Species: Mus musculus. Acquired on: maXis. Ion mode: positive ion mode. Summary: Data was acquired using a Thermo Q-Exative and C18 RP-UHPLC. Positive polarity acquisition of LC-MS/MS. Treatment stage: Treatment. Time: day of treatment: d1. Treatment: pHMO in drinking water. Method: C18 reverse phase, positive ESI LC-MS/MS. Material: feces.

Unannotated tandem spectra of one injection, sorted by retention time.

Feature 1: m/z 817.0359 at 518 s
mz <- c(87.043, 99.081, 108.085, 117.089, 118.099, 133.085, 147.066, 157.102, 175.134, 177.115, 191.098, 389.255, 391.201, 447.292, 449.242, 449.274, 594.382, 623.365, 780.538, 787.528, 788.037, 817.034)
intensity <- c(2, 2, 4, 3, 2, 3, 2, 2, 4, 2, 2, 4, 2, 2, 2, 3, 2, 2, 2, 3, 2, 100)

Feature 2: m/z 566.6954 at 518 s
mz <- c(74.022, 89.062, 103.042, 117.092, 158.967, 175.131, 177.116, 255.182, 293.202, 313.196, 331.208, 349.189, 389.253, 418.254, 418.748, 433.271, 447.286, 461.276, 505.323, 519.320, 525.354, 566.692)
intensity <- c(12, 13, 26, 23, 24, 15, 17, 15, 15, 14, 16, 12, 27, 29, 17, 12, 14, 13, 28, 14, 12, 100)

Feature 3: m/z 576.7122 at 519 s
mz <- c(117.089, 133.087, 157.122, 175.133, 184.889, 186.124, 233.175, 279.256, 305.159, 389.234, 393.214, 407.224, 447.296, 448.296, 454.778, 461.273, 465.261, 505.329, 506.327, 572.293, 574.443, 576.712)
intensity <- c(6, 6, 6, 5, 5, 7, 5, 5, 4, 6, 4, 6, 9, 5, 5, 5, 5, 5, 4, 5, 5, 100)

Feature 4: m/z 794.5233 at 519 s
mz <- c(97.065, 103.039, 108.087, 115.075, 117.091, 157.114, 158.123, 165.088, 175.135, 233.173, 309.220, 389.256, 411.235, 447.287, 505.332, 638.362, 753.467, 755.454, 757.512, 766.029, 791.500, 794.522)
intensity <- c(2, 3, 1, 2, 4, 1, 2, 1, 3, 2, 2, 1, 1, 2, 2, 2, 2, 2, 2, 2, 2, 100)

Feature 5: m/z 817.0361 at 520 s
mz <- c(102.065, 103.038, 115.074, 117.094, 142.942, 157.100, 158.081, 175.133, 187.121, 215.145, 223.123, 233.176, 255.156, 333.149, 391.196, 479.284, 621.426, 679.450, 693.460, 787.533, 800.486, 817.038)
intensity <- c(3, 4, 4, 4, 3, 5, 7, 8, 3, 3, 3, 5, 4, 4, 3, 3, 4, 3, 4, 4, 3, 100)

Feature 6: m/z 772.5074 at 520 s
mz <- c(81.070, 87.062, 151.091, 175.135, 303.143, 313.201, 335.182, 419.225, 447.294, 477.268, 535.301, 633.388, 684.121, 710.445, 711.432, 735.541, 737.005, 743.507, 743.996, 757.451, 763.751, 772.510)
intensity <- c(2, 2, 2, 4, 2, 2, 2, 2, 2, 2, 2, 2, 2, 2, 2, 2, 2, 2, 2, 2, 2, 100)

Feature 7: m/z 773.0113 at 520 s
mz <- c(87.043, 103.037, 108.084, 117.092, 157.120, 166.090, 419.230, 429.292, 447.299, 477.283, 505.336, 563.380, 651.390, 712.801, 743.502, 744.021, 744.523, 747.837, 748.183, 769.478, 770.501, 773.012)
intensity <- c(3, 2, 4, 3, 3, 2, 2, 2, 2, 2, 3, 2, 2, 2, 3, 3, 2, 2, 2, 2, 2, 100)

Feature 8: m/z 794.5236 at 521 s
mz <- c(82.971, 117.090, 131.074, 157.105, 175.133, 233.171, 319.171, 375.236, 405.201, 447.300, 463.248, 505.333, 549.357, 677.436, 696.427, 747.800, 758.525, 765.517, 766.008, 770.447, 791.880, 794.522)
intensity <- c(2, 2, 2, 2, 2, 2, 2, 2, 1, 2, 1, 2, 2, 2, 2, 2, 2, 2, 3, 2, 2, 100)

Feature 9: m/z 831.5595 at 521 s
mz <- c(99.079, 108.090, 117.093, 133.090, 157.107, 157.124, 175.134, 177.111, 215.146, 255.154, 313.194, 403.230, 448.293, 467.803, 653.408, 712.466, 769.497, 770.511, 828.032, 828.504, 829.573, 831.559)
intensity <- c(3, 2, 5, 2, 3, 2, 5, 3, 2, 2, 2, 3, 2, 2, 2, 2, 2, 2, 2, 2, 2, 100)

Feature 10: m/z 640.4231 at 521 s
mz <- c(89.058, 115.077, 117.090, 133.087, 166.088, 313.201, 346.127, 377.218, 438.289, 447.291, 449.273, 451.255, 487.330, 580.718, 581.058, 581.391, 621.057, 637.403, 637.726, 638.399, 638.732, 640.420)
intensity <- c(5, 6, 9, 4, 8, 4, 5, 5, 4, 5, 5, 5, 5, 5, 5, 4, 6, 6, 6, 7, 4, 100)

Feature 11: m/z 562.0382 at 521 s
mz <- c(99.085, 117.089, 153.099, 319.144, 331.209, 349.185, 360.875, 371.252, 389.252, 390.245, 407.237, 425.761, 447.296, 465.277, 479.287, 503.321, 505.319, 506.336, 523.330, 541.365, 560.061, 562.038)
intensity <- c(6, 9, 5, 5, 7, 5, 5, 8, 7, 6, 5, 6, 14, 8, 6, 6, 5, 5, 6, 7, 6, 100)

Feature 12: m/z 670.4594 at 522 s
mz <- c(117.092, 157.126, 176.138, 186.124, 233.174, 389.259, 447.300, 505.346, 569.325, 610.077, 610.407, 614.761, 615.419, 621.418, 625.414, 625.742, 662.665, 667.732, 668.089, 668.413, 670.461)
intensity <- c(2, 2, 2, 4, 2, 3, 2, 1, 2, 3, 4, 2, 2, 2, 2, 2, 1, 3, 3, 3, 100)

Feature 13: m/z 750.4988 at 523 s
mz <- c(99.080, 108.086, 117.091, 157.122, 175.136, 265.164, 291.218, 303.157, 345.245, 433.245, 448.300, 692.793, 693.470, 721.491, 722.018, 723.450, 747.494, 747.824, 748.159, 748.390, 748.489, 750.499)
intensity <- c(2, 3, 3, 3, 2, 2, 2, 2, 2, 2, 2, 2, 2, 4, 3, 2, 11, 8, 11, 3, 4, 100)

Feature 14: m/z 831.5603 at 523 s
mz <- c(87.044, 115.076, 131.070, 142.091, 157.111, 173.101, 209.124, 215.145, 324.171, 389.255, 429.278, 479.292, 505.329, 604.803, 641.434, 653.405, 711.474, 765.513, 785.475, 815.635, 827.507, 831.560)
intensity <- c(3, 4, 2, 3, 3, 4, 3, 3, 3, 3, 5, 3, 3, 3, 3, 3, 4, 3, 3, 3, 3, 100)

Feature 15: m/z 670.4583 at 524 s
mz <- c(79.065, 87.046, 103.040, 117.092, 175.134, 233.174, 313.200, 389.252, 390.259, 447.298, 505.340, 615.074, 621.430, 622.428, 625.404, 625.747, 654.769, 667.408, 667.726, 667.836, 668.073, 670.459)
intensity <- c(1, 1, 1, 1, 2, 1, 2, 1, 1, 1, 2, 1, 1, 1, 1, 1, 1, 1, 1, 1, 1, 100)

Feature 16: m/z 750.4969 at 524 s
mz <- c(99.080, 101.030, 117.090, 317.158, 372.243, 375.207, 389.249, 521.329, 607.366, 688.793, 689.142, 692.796, 693.454, 693.783, 703.446, 721.485, 724.447, 747.487, 747.816, 748.155, 748.489, 750.496)
intensity <- c(3, 2, 3, 2, 3, 2, 2, 2, 3, 3, 2, 2, 2, 2, 2, 3, 2, 7, 8, 8, 5, 100)

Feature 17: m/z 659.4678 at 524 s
mz <- c(115.074, 117.091, 175.135, 186.121, 233.175, 255.158, 313.196, 331.211, 387.234, 389.254, 390.253, 429.282, 447.294, 448.303, 505.337, 506.341, 561.371, 563.374, 600.086, 619.409, 621.422, 640.088)
intensity <- c(32, 57, 57, 22, 29, 22, 43, 48, 29, 100, 19, 23, 95, 28, 71, 28, 26, 39, 22, 21, 43, 22)

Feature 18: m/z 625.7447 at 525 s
mz <- c(133.084, 157.122, 226.953, 273.176, 313.202, 407.196, 447.290, 451.215, 505.331, 540.011, 563.378, 570.730, 571.048, 605.393, 622.036, 622.132, 623.038, 623.388, 623.709, 624.040, 624.100, 625.743)
intensity <- c(8, 4, 4, 4, 5, 4, 4, 4, 7, 4, 4, 7, 6, 6, 11, 4, 21, 8, 8, 11, 5, 100)

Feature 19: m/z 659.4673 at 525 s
mz <- c(115.075, 117.091, 175.132, 233.176, 255.155, 273.172, 313.198, 314.210, 332.209, 371.240, 389.252, 447.294, 448.293, 505.338, 506.343, 561.369, 563.387, 564.387, 621.422, 622.422, 640.424, 657.722)
intensity <- c(24, 43, 42, 46, 19, 18, 41, 18, 21, 35, 80, 100, 30, 51, 24, 31, 51, 26, 35, 26, 23, 22)

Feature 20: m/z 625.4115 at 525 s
mz <- c(99.081, 115.076, 117.090, 170.969, 374.235, 393.971, 404.737, 447.301, 475.999, 477.999, 540.008, 549.357, 553.322, 563.385, 570.714, 597.344, 611.371, 622.034, 623.042, 623.398, 623.707, 625.408)
intensity <- c(6, 8, 7, 4, 4, 5, 5, 6, 5, 5, 8, 7, 6, 5, 7, 4, 4, 53, 22, 8, 26, 100)

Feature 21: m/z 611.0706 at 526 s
mz <- c(99.080, 108.087, 157.124, 175.136, 313.195, 331.213, 347.206, 393.209, 419.224, 419.270, 437.238, 446.249, 447.297, 505.335, 608.383, 608.717, 609.035, 609.369, 611.068)
intensity <- c(4, 6, 5, 5, 6, 7, 6, 4, 4, 5, 7, 5, 6, 5, 12, 10, 13, 15, 100)

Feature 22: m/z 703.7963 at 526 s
mz <- c(175.136, 253.157, 324.182, 327.240, 349.185, 363.201, 373.232, 382.226, 440.270, 498.801, 541.845, 644.093, 644.784, 670.454, 670.964, 671.464, 671.979, 682.431, 700.770, 701.757, 702.088, 703.794)
intensity <- c(6, 5, 4, 5, 6, 5, 5, 4, 4, 4, 4, 4, 5, 17, 8, 6, 5, 5, 4, 6, 4, 100)

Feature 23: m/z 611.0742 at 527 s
mz <- c(87.046, 89.061, 108.086, 115.074, 133.087, 175.139, 186.126, 319.148, 331.219, 382.221, 389.253, 390.261, 393.208, 411.250, 437.238, 447.292, 505.345, 608.382, 608.716, 609.034, 609.366, 611.071)
intensity <- c(6, 4, 5, 4, 5, 5, 5, 4, 4, 4, 7, 4, 5, 4, 5, 6, 6, 9, 5, 12, 8, 100)

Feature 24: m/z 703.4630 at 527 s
mz <- c(89.062, 117.093, 133.086, 188.106, 226.956, 252.882, 377.216, 393.220, 491.294, 498.299, 593.393, 621.409, 648.782, 670.457, 670.964, 671.466, 699.456, 699.964, 701.125, 701.426, 701.763, 703.462)
intensity <- c(6, 5, 7, 5, 5, 5, 4, 4, 4, 4, 4, 4, 3, 7, 5, 5, 4, 5, 4, 3, 8, 100)

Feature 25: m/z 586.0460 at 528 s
mz <- c(117.094, 233.175, 273.166, 301.148, 316.194, 319.140, 389.249, 390.268, 402.272, 447.293, 461.282, 467.313, 505.341, 506.343, 535.379, 548.343, 562.381, 563.380, 566.706, 567.044, 583.992, 586.046)
intensity <- c(19, 8, 10, 8, 8, 16, 13, 8, 9, 19, 13, 9, 12, 8, 8, 10, 10, 9, 17, 9, 7, 100)

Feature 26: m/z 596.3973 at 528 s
mz <- c(89.060, 151.088, 157.114, 175.135, 197.121, 306.171, 309.162, 331.196, 363.174, 363.201, 367.204, 389.255, 429.290, 447.303, 563.366, 567.344, 568.341, 572.705, 593.702, 594.380, 594.692, 596.395)
intensity <- c(5, 6, 8, 6, 6, 5, 6, 5, 7, 5, 9, 10, 5, 8, 8, 7, 6, 6, 14, 6, 7, 100)

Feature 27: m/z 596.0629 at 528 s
mz <- c(115.078, 117.093, 133.084, 175.133, 177.112, 233.177, 301.141, 322.696, 389.249, 393.211, 403.245, 447.292, 448.298, 505.335, 523.307, 534.847, 563.370, 567.336, 592.901, 593.384, 594.048, 596.061)
intensity <- c(7, 7, 5, 5, 4, 4, 5, 4, 5, 6, 4, 4, 4, 6, 6, 5, 4, 5, 5, 5, 5, 100)

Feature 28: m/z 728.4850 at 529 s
mz <- c(108.087, 115.077, 117.092, 172.117, 233.176, 331.178, 371.242, 373.234, 389.219, 389.251, 419.267, 448.259, 505.329, 587.403, 651.427, 679.429, 699.479, 699.983, 703.794, 704.780, 724.356, 728.486)
intensity <- c(2, 2, 4, 2, 2, 2, 2, 2, 3, 3, 2, 2, 3, 2, 2, 2, 7, 7, 3, 3, 2, 100)

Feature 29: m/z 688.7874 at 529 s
mz <- c(115.076, 117.090, 133.089, 144.081, 166.091, 177.114, 184.896, 313.203, 336.703, 419.271, 493.306, 513.317, 527.350, 593.378, 629.416, 629.757, 630.432, 634.084, 686.439, 686.802, 687.085, 688.786)
intensity <- c(3, 3, 7, 6, 4, 5, 4, 3, 3, 3, 3, 4, 3, 3, 5, 5, 4, 3, 5, 3, 9, 100)

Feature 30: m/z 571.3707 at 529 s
mz <- c(87.044, 173.094, 184.890, 241.042, 261.130, 301.209, 331.215, 333.158, 351.228, 389.252, 425.761, 435.264, 447.295, 479.280, 481.809, 497.306, 497.351, 505.347, 512.327, 564.385, 569.544, 571.371)
intensity <- c(13, 8, 10, 8, 10, 9, 10, 16, 9, 13, 13, 10, 14, 8, 8, 11, 7, 8, 11, 8, 13, 100)

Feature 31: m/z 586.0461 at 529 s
mz <- c(103.040, 117.091, 177.116, 233.178, 319.139, 331.213, 349.189, 377.181, 389.253, 390.729, 395.254, 407.228, 409.758, 447.294, 505.328, 547.369, 548.335, 563.377, 567.038, 582.358, 582.718, 586.043)
intensity <- c(15, 28, 13, 20, 15, 20, 22, 17, 21, 13, 12, 15, 15, 44, 29, 12, 13, 18, 16, 16, 19, 100)

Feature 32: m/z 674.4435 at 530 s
mz <- c(99.081, 115.073, 117.091, 133.089, 175.135, 239.125, 553.325, 563.376, 579.380, 581.353, 595.396, 615.081, 615.409, 641.942, 651.426, 670.961, 671.466, 671.960, 672.089, 672.409, 672.744, 674.443)
intensity <- c(3, 3, 5, 7, 3, 3, 4, 3, 5, 3, 3, 6, 4, 5, 3, 22, 19, 11, 3, 6, 5, 100)

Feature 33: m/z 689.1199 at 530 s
mz <- c(117.092, 147.105, 166.093, 197.114, 313.197, 447.295, 463.286, 505.328, 521.344, 535.315, 609.377, 629.424, 629.757, 630.089, 630.446, 635.089, 679.467, 686.751, 686.796, 687.085, 687.411, 689.117)
intensity <- c(7, 4, 4, 5, 4, 5, 3, 4, 5, 3, 4, 5, 9, 3, 4, 5, 3, 4, 5, 9, 6, 100)

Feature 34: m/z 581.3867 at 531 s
mz <- c(117.094, 175.134, 177.114, 301.143, 313.200, 331.211, 347.201, 349.186, 363.205, 371.240, 372.244, 375.229, 389.251, 403.237, 436.439, 465.265, 487.332, 505.337, 523.309, 578.707, 579.355, 581.382)
intensity <- c(12, 9, 7, 8, 6, 6, 7, 7, 8, 7, 7, 6, 9, 6, 7, 8, 6, 7, 6, 6, 11, 100)

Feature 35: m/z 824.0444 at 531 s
mz <- c(97.067, 117.093, 177.113, 293.216, 371.243, 405.204, 447.299, 463.258, 505.334, 621.425, 638.422, 681.436, 695.420, 767.509, 781.520, 781.856, 787.546, 795.049, 815.564, 816.569, 820.203, 824.047)
intensity <- c(2, 2, 2, 2, 2, 2, 3, 2, 4, 2, 2, 2, 2, 2, 3, 2, 4, 2, 2, 2, 2, 100)

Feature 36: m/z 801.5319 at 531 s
mz <- c(115.076, 117.090, 119.071, 175.134, 186.122, 206.142, 233.179, 389.252, 419.230, 477.271, 505.336, 535.315, 593.351, 651.396, 709.438, 767.470, 772.532, 773.029, 781.515, 794.138, 799.491, 801.531)
intensity <- c(1, 2, 2, 1, 2, 1, 2, 2, 1, 2, 2, 2, 2, 2, 2, 1, 3, 2, 2, 1, 2, 100)

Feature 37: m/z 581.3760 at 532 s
mz <- c(102.064, 117.088, 175.131, 184.891, 186.119, 235.155, 305.158, 313.191, 331.203, 349.182, 363.201, 389.242, 396.242, 425.759, 447.284, 505.332, 523.290, 524.309, 563.363, 578.675, 579.345, 581.375)
intensity <- c(5, 6, 6, 5, 4, 4, 4, 4, 5, 4, 5, 4, 4, 4, 5, 9, 4, 4, 4, 4, 8, 100)

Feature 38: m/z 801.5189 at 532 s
mz <- c(87.043, 117.090, 173.088, 175.132, 177.126, 273.166, 303.140, 362.181, 389.250, 505.323, 535.305, 563.379, 593.339, 622.419, 735.116, 742.139, 752.816, 766.002, 772.512, 773.028, 781.484, 801.519)
intensity <- c(1, 2, 1, 2, 1, 2, 1, 1, 2, 1, 2, 2, 2, 1, 1, 2, 2, 1, 1, 2, 1, 100)

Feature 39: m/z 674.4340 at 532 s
mz <- c(117.090, 133.086, 144.076, 175.130, 177.105, 418.266, 449.273, 593.379, 614.739, 615.068, 615.396, 619.414, 670.453, 670.948, 671.451, 671.947, 672.068, 672.106, 672.394, 672.740, 672.913, 674.433)
intensity <- c(12, 4, 9, 5, 5, 4, 4, 4, 6, 4, 5, 5, 4, 18, 15, 6, 4, 5, 7, 6, 4, 100)

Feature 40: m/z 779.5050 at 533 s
mz <- c(108.083, 115.076, 117.092, 133.084, 157.103, 175.133, 233.176, 266.154, 389.245, 393.233, 433.239, 447.288, 505.334, 621.405, 717.461, 722.472, 723.443, 744.014, 750.500, 750.997, 776.491, 779.505)
intensity <- c(2, 2, 3, 2, 2, 4, 2, 2, 2, 2, 2, 2, 2, 3, 2, 3, 2, 2, 2, 3, 2, 100)

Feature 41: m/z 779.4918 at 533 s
mz <- c(117.086, 157.101, 175.127, 186.119, 299.132, 313.190, 375.191, 389.240, 403.219, 433.232, 491.270, 621.397, 734.780, 737.451, 737.484, 743.483, 750.492, 750.987, 751.992, 757.455, 776.477, 779.493)
intensity <- c(2, 3, 4, 3, 2, 2, 2, 2, 2, 2, 2, 2, 2, 2, 3, 2, 4, 2, 2, 2, 2, 100)

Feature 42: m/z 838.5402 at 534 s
mz <- c(117.089, 175.129, 206.138, 233.172, 255.154, 319.162, 332.205, 389.236, 403.219, 447.283, 467.805, 493.291, 505.348, 609.350, 621.409, 737.473, 785.475, 786.495, 801.516, 835.020, 835.159, 838.540)
intensity <- c(2, 1, 1, 1, 2, 1, 2, 2, 2, 2, 1, 2, 1, 1, 2, 2, 2, 2, 1, 2, 1, 100)

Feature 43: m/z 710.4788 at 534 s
mz <- c(101.060, 115.072, 117.087, 175.128, 221.128, 233.165, 331.199, 373.227, 375.225, 389.242, 433.265, 447.276, 491.308, 505.324, 563.356, 607.384, 665.424, 689.106, 706.447, 706.944, 708.449, 708.783)
intensity <- c(51, 46, 100, 87, 40, 44, 45, 34, 51, 49, 34, 42, 34, 34, 45, 84, 38, 40, 37, 64, 75, 40)

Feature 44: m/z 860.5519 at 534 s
mz <- c(117.054, 117.091, 173.093, 175.129, 209.119, 279.134, 283.170, 342.134, 343.167, 389.237, 390.268, 433.265, 447.277, 477.259, 505.321, 681.394, 711.429, 794.491, 817.014, 824.021, 857.027, 860.555)
intensity <- c(6, 3, 5, 4, 4, 3, 4, 3, 4, 6, 3, 4, 5, 4, 5, 4, 3, 4, 3, 4, 5, 100)

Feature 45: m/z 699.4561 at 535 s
mz <- c(99.078, 115.074, 117.086, 151.061, 175.128, 233.168, 313.187, 332.208, 387.221, 389.236, 447.279, 448.294, 505.323, 563.364, 637.385, 644.746, 674.071, 674.413, 679.446, 697.409, 697.465, 699.457)
intensity <- c(1, 1, 2, 1, 1, 1, 1, 1, 1, 2, 2, 1, 1, 1, 1, 1, 1, 1, 1, 1, 1, 100)

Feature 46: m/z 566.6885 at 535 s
mz <- c(47.937, 85.064, 90.973, 158.957, 226.943, 263.132, 297.188, 300.884, 313.187, 316.679, 331.190, 371.231, 388.721, 390.850, 493.287, 505.310, 514.287, 525.478, 553.844, 557.340, 565.067, 566.686)
intensity <- c(7, 9, 7, 12, 13, 8, 8, 14, 11, 7, 10, 10, 9, 9, 8, 7, 7, 9, 8, 8, 7, 100)

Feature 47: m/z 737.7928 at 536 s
mz <- c(144.075, 157.122, 173.089, 195.775, 216.130, 221.133, 349.171, 484.753, 670.427, 678.094, 678.442, 678.768, 682.760, 699.455, 699.960, 700.460, 734.780, 735.093, 735.466, 735.758, 735.962, 737.791)
intensity <- c(6, 4, 5, 3, 4, 4, 4, 4, 3, 4, 7, 7, 4, 4, 11, 5, 4, 3, 14, 7, 12, 100)

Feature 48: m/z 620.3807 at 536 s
mz <- c(117.088, 133.083, 144.074, 290.919, 363.152, 363.193, 367.188, 390.244, 393.962, 413.965, 415.960, 424.259, 425.242, 477.973, 505.323, 512.296, 521.319, 539.992, 558.001, 596.372, 617.873, 620.379)
intensity <- c(10, 8, 12, 8, 9, 9, 8, 9, 9, 9, 9, 13, 11, 26, 10, 9, 8, 22, 16, 8, 9, 100)

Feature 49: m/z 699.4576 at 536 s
mz <- c(117.089, 157.118, 186.120, 233.166, 255.150, 331.201, 353.194, 371.228, 375.226, 389.240, 407.214, 446.264, 447.278, 448.289, 505.319, 563.359, 621.401, 638.376, 674.080, 679.442, 680.442, 699.458)
intensity <- c(1, 1, 1, 1, 1, 1, 1, 1, 1, 1, 1, 1, 1, 1, 1, 2, 1, 1, 1, 1, 1, 100)

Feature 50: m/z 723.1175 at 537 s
mz <- c(117.087, 133.081, 265.155, 389.236, 391.217, 454.277, 468.278, 483.295, 519.325, 541.308, 577.343, 639.363, 663.445, 664.092, 667.399, 668.108, 711.417, 720.089, 720.443, 721.084, 721.469, 723.119)
intensity <- c(6, 4, 4, 3, 3, 3, 3, 3, 3, 3, 3, 3, 3, 3, 4, 3, 3, 3, 3, 7, 29, 100)

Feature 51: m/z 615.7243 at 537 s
mz <- c(89.057, 133.081, 144.072, 157.118, 175.129, 329.229, 330.238, 363.158, 389.238, 396.210, 425.732, 447.281, 461.258, 477.238, 505.321, 512.799, 595.359, 612.694, 613.028, 613.682, 614.015, 615.718)
intensity <- c(6, 7, 5, 6, 5, 5, 4, 4, 4, 5, 5, 6, 5, 4, 5, 4, 4, 7, 6, 13, 11, 100)

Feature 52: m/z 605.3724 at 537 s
mz <- c(115.073, 133.083, 175.129, 177.106, 255.149, 275.134, 289.148, 315.203, 331.204, 345.202, 389.240, 389.847, 419.245, 421.237, 432.264, 447.273, 461.268, 477.292, 487.307, 527.306, 563.364, 605.373)
intensity <- c(11, 17, 14, 10, 9, 10, 10, 8, 10, 11, 12, 8, 8, 9, 9, 10, 9, 9, 11, 11, 10, 100)

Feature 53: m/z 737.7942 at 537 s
mz <- c(108.081, 117.089, 157.118, 166.088, 177.107, 208.814, 224.168, 393.234, 583.327, 607.394, 678.441, 694.433, 699.467, 699.956, 709.105, 732.879, 735.472, 735.745, 735.784, 735.974, 736.086, 737.792)
intensity <- c(13, 22, 11, 9, 9, 9, 9, 10, 13, 9, 10, 9, 11, 13, 10, 9, 16, 14, 15, 15, 9, 100)

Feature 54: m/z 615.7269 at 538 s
mz <- c(81.071, 99.076, 102.107, 117.088, 133.082, 319.166, 329.236, 330.239, 377.215, 389.243, 393.199, 447.272, 448.282, 451.243, 463.271, 505.321, 545.353, 567.329, 571.345, 613.439, 614.025, 615.721)
intensity <- c(5, 7, 5, 13, 6, 5, 100, 26, 6, 8, 5, 10, 7, 7, 5, 5, 8, 7, 6, 6, 9, 81)

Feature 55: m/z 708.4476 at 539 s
mz <- c(108.086, 117.088, 133.083, 166.084, 177.107, 367.202, 373.207, 393.202, 396.230, 410.255, 426.233, 454.262, 455.752, 549.349, 623.383, 649.087, 670.435, 670.942, 671.450, 706.448, 706.745, 708.447)
intensity <- c(3, 5, 4, 4, 5, 3, 3, 5, 4, 3, 3, 3, 3, 3, 3, 3, 7, 4, 7, 19, 5, 100)

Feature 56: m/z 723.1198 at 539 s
mz <- c(103.031, 117.088, 157.117, 188.096, 210.036, 233.170, 248.161, 305.146, 308.073, 403.256, 461.333, 551.328, 606.907, 663.432, 663.755, 664.090, 707.150, 720.464, 720.961, 721.083, 721.473, 723.120)
intensity <- c(7, 6, 7, 8, 6, 6, 6, 9, 6, 7, 5, 6, 6, 10, 14, 6, 5, 10, 8, 20, 51, 100)

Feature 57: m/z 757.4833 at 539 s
mz <- c(99.080, 117.091, 157.121, 195.090, 205.136, 255.148, 361.214, 371.214, 389.239, 447.244, 477.290, 505.326, 546.360, 563.327, 593.376, 621.369, 637.389, 728.475, 728.987, 729.479, 729.693, 757.483)
intensity <- c(4, 4, 4, 3, 3, 2, 4, 3, 4, 3, 3, 4, 3, 2, 3, 3, 3, 4, 3, 3, 2, 100)

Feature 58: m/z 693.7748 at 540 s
mz <- c(99.079, 108.081, 115.074, 117.089, 133.082, 144.073, 377.205, 389.240, 419.249, 437.218, 447.279, 465.248, 563.356, 593.369, 638.747, 639.074, 683.407, 685.075, 691.407, 691.738, 692.075, 693.771)
intensity <- c(3, 3, 5, 6, 6, 3, 3, 4, 4, 4, 3, 3, 4, 3, 4, 4, 3, 4, 4, 8, 7, 100)

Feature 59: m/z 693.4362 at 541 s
mz <- c(89.058, 103.036, 115.072, 117.088, 133.083, 144.071, 175.127, 197.112, 366.699, 389.235, 390.215, 393.198, 464.278, 469.776, 493.290, 505.324, 621.413, 634.077, 634.416, 634.746, 691.736, 693.435)
intensity <- c(3, 2, 2, 3, 5, 2, 3, 3, 3, 2, 2, 3, 2, 3, 2, 3, 3, 4, 2, 2, 4, 100)

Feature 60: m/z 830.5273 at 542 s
mz <- c(88.051, 117.088, 157.119, 166.121, 175.128, 186.124, 233.168, 263.137, 313.192, 361.179, 389.237, 419.210, 447.282, 651.371, 769.459, 772.149, 777.503, 786.485, 801.997, 802.536, 817.033, 830.528)
intensity <- c(2, 6, 2, 2, 2, 2, 2, 2, 2, 2, 3, 2, 3, 2, 2, 2, 2, 3, 2, 3, 2, 100)

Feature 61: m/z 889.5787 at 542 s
mz <- c(99.079, 115.075, 157.097, 157.117, 173.095, 175.126, 177.110, 331.197, 389.243, 421.234, 447.283, 463.264, 491.270, 503.298, 563.361, 621.396, 679.436, 769.477, 827.520, 885.536, 886.062, 889.577)
intensity <- c(4, 3, 3, 3, 2, 5, 2, 2, 2, 3, 2, 2, 2, 2, 2, 4, 2, 3, 4, 2, 2, 100)

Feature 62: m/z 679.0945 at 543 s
mz <- c(87.042, 89.056, 115.071, 117.086, 144.075, 151.082, 177.105, 338.196, 343.208, 409.266, 447.280, 463.270, 505.336, 520.304, 549.351, 655.367, 676.070, 676.401, 676.742, 677.058, 677.391, 679.093)
intensity <- c(3, 3, 5, 4, 3, 3, 7, 4, 3, 3, 3, 3, 3, 3, 3, 3, 4, 6, 4, 6, 4, 100)

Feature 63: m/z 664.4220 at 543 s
mz <- c(115.074, 117.088, 133.083, 151.062, 233.167, 349.175, 377.206, 382.192, 389.243, 393.199, 432.263, 433.257, 435.247, 445.277, 476.288, 593.366, 609.387, 619.403, 653.389, 661.731, 662.397, 664.419)
intensity <- c(5, 3, 5, 3, 3, 3, 4, 3, 4, 3, 4, 3, 4, 3, 3, 3, 4, 3, 3, 3, 7, 100)
